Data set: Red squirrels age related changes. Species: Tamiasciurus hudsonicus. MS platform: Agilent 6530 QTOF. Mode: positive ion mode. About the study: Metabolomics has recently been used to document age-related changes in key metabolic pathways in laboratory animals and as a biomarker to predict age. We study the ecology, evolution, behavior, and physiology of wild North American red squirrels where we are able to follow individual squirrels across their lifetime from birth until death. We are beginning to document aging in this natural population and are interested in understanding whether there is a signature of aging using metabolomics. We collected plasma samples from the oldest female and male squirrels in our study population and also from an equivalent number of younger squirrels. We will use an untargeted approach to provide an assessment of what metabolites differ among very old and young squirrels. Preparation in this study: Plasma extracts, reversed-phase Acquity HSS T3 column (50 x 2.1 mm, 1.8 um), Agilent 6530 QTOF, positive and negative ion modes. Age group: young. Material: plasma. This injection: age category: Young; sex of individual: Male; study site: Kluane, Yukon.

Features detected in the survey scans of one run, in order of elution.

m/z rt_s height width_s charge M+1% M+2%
184.987 1262 1.0e4 313 - - -
323.206 1262 3.7e3 3 - - -
279.200 1263 5.2e3 5 - - -
140.992 1263 4.0e3 9 - - -
297.243 1263 4.0e3 19 - - -
143.961 1264 1.2e4 155 - - -
237.153 1264 2.8e3 5 - - -
385.223 1265 4.9e3 4 1 26 -
235.167 1265 2.9e3 4 - - -
345.238 1265 3.6e3 5 - - -
305.244 1265 3.1e3 6 - - -
197.189 1265 2.7e3 4 - - -
99.970 1266 4.2e3 67 - - -
915.494 1266 2.6e3 5 1 56 -
378.241 1266 9.1e3 4 1 32 -
359.222 1266 7.3e3 5 1 27 -
239.166 1266 5.8e3 3 - - -
442.354 1267 3.8e3 4 - - -
372.275 1267 3.0e3 4 - - -
302.305 1267 1.0e4 4 1 22 -
116.986 1267 5.4e3 300 - - -
273.188 1267 2.8e3 4 - - -
403.247 1268 5.9e3 5 1 26 -
335.222 1268 3.3e3 9 - - -
317.212 1268 3.2e3 10 - - -
423.223 1269 7.7e3 5 1 27 -
330.265 1269 2.6e3 4 - - -
401.234 1270 5.3e3 4 1 30 -
973.488 1270 3.3e3 4 - - -
975.257 1271 3.6e3 4 - - -
975.377 1271 3.2e3 7 - - -
976.928 1271 2.7e3 4 - - -
975.603 1272 2.8e3 4 - - -
448.343 1273 5.2e3 4 - - -
301.218 1273 1.3e4 8 1 23 8
253.217 1274 9.1e3 6 1 18 -
442.353 1274 5.6e3 3 1 29 -
439.355 1274 3.8e3 4 1 32 -
311.222 1274 2.9e3 5 1 26 -
455.313 1275 5.5e3 4 1 37 -
